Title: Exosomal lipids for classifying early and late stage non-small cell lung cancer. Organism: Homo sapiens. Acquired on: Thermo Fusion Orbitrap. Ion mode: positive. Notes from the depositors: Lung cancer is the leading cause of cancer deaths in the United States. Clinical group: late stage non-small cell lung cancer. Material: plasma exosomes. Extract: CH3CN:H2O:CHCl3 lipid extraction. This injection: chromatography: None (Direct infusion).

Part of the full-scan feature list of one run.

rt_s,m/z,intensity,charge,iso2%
533,604.442,5.0e4,-,-
533,736.521,4.8e4,-,-
533,516.390,4.0e4,-,-
533,616.816,3.9e4,-,-
533,275.162,3.2e4,-,-
533,448.350,2.9e4,-,-
538,877.805,5.7e5,-,-
538,905.836,1.4e5,-,-
538,548.828,4.4e4,-,-
538,422.882,3.9e4,-,-
538,684.803,3.8e4,-,-
538,455.313,3.4e4,-,-
538,251.164,2.9e4,-,-
544,907.772,1.2e5,-,-
544,750.793,3.4e4,-,-
549,784.585,2.0e5,-,-
549,668.625,8.1e4,-,-
549,670.444,4.7e4,-,-
549,492.884,3.8e4,-,-
549,857.754,3.2e4,-,-
549,562.816,3.1e4,-,-
549,424.897,3.0e4,-,-
549,611.767,2.9e4,-,-
554,853.805,6.2e4,-,-
554,278.211,4.5e4,-,-
554,515.891,3.9e4,-,-
554,294.240,2.8e4,-,-
560,204.084,3.9e4,-,-
560,282.279,3.1e4,-,-
565,635.879,3.4e4,-,-
565,789.620,3.1e4,-,-
571,310.201,3.6e4,-,-
581,906.826,3.2e4,-,-
581,744.852,2.9e4,-,-
581,666.835,2.8e4,-,-
587,300.202,2.8e5,-,-
587,668.625,7.6e4,-,-
592,447.904,4.6e4,-,-
592,696.847,3.5e4,-,-
592,357.067,3.0e4,-,-
603,848.770,7.7e5,-,-
608,877.805,9.1e5,-,-
608,784.585,2.2e5,-,-
608,511.328,4.3e4,-,-
608,860.770,3.8e4,-,-
608,360.238,3.0e4,-,-
